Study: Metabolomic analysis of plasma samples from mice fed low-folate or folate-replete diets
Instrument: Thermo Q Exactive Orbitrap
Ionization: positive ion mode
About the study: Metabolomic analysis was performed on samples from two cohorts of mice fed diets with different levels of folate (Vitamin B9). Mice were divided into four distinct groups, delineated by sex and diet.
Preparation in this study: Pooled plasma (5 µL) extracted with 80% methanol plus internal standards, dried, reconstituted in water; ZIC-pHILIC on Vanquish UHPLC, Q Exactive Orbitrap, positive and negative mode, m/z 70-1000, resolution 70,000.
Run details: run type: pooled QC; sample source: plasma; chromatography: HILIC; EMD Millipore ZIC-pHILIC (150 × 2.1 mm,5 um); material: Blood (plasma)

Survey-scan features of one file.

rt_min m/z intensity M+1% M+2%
10.31 127.050 8.1e4 - -
10.31 192.033 7.3e4 - -
10.31 228.232 6.2e4 - -
10.31 216.014 6.1e4 - -
10.31 441.297 5.0e4 - -
10.33 803.467 1.8e5 - -
10.33 126.055 6.0e4 - -
10.33 527.158 5.5e4 - -
10.35 823.014 1.4e5 - -
10.35 212.897 6.0e4 - -
10.35 114.066 5.3e4 - -
10.37 211.170 7.6e4 - -
10.37 250.988 6.7e4 - -
10.37 335.158 5.5e4 - -
10.37 300.885 5.0e4 - -
10.37 124.040 4.7e4 - -
10.37 226.107 4.6e4 - -
10.37 504.862 4.5e4 - -
10.39 382.876 2.2e5 - -
10.39 212.178 1.9e5 - -
10.39 245.113 1.6e5 - -
10.39 853.430 8.1e4 - -
10.39 208.155 6.8e4 - -
10.39 393.290 6.3e4 - -
10.39 274.057 6.2e4 - -
10.39 98.071 5.9e4 - -
10.39 420.332 5.0e4 - -
10.39 250.178 4.8e4 - -
10.41 396.915 2.3e5 30 -
10.41 400.887 1.7e5 - -
10.41 176.067 1.2e5 - -
10.41 159.113 6.2e4 - -
10.41 87.044 5.2e4 - -
10.43 157.097 9.1e4 - -
10.43 138.055 5.9e4 - -
10.43 469.938 5.5e4 - -
10.43 246.134 5.2e4 - -
10.43 168.113 5.0e4 - -
10.45 744.823 1.3e5 - -
10.47 278.903 1.6e5 - -
10.47 384.221 9.0e4 - -
10.47 129.139 6.5e4 - -
10.49 781.663 1.4e5 - -
10.49 209.069 9.6e4 - -
10.49 166.975 6.6e4 - -
10.49 100.112 5.7e4 - -
10.49 152.071 5.4e4 - -
10.51 744.775 1.5e5 - -
10.51 146.165 1.1e5 - -
10.51 96.064 7.5e4 - -
10.51 236.081 7.3e4 - -
10.51 190.098 6.2e4 - -
10.53 744.680 1.0e5 - -
10.53 683.271 9.7e4 - -
10.53 186.944 8.4e4 - -
10.53 353.207 7.9e4 - -
10.53 758.828 7.0e4 - -
10.53 122.006 6.8e4 - -
10.53 146.081 5.7e4 - -
10.55 304.899 1.8e5 - -
10.55 781.811 1.2e5 - -
10.55 708.470 6.2e4 - -
10.57 262.139 1.3e5 - -
10.57 277.199 9.5e4 - -
10.57 280.162 6.3e4 - -
10.57 215.223 6.2e4 - -
10.59 235.092 2.7e5 - -
10.59 291.155 1.1e5 - -
10.59 232.141 1.1e5 - -
10.59 474.893 8.3e4 - -
10.59 284.995 6.5e4 - -
10.59 231.098 6.3e4 - -
10.59 212.164 4.7e4 - -
10.61 744.583 1.4e5 - -
10.61 710.876 1.2e5 - -
10.61 267.020 7.0e4 - -
10.61 102.091 6.8e4 - -
10.61 439.210 6.6e4 - -
10.61 300.885 6.6e4 - -
10.61 167.107 6.1e4 - -
10.61 97.076 5.1e4 - -
10.61 300.928 4.6e4 - -
10.63 164.067 1.4e5 - -
10.63 271.027 1.3e5 - -
10.63 245.038 1.1e5 - -
10.63 234.918 7.8e4 - -
10.63 139.087 5.6e4 - -
10.63 390.964 5.1e4 - -
10.63 212.061 4.8e4 - -
10.65 352.909 1.4e5 - -
10.65 212.079 9.2e4 - -
10.65 368.883 9.2e4 - -
10.65 290.906 7.4e4 - -
10.65 781.915 7.3e4 - -
10.65 100.039 6.4e4 - -
10.65 212.115 6.3e4 - -
10.65 154.123 6.2e4 - -
10.65 234.065 6.1e4 - -
10.65 220.182 5.9e4 - -
10.65 101.071 5.7e4 - -
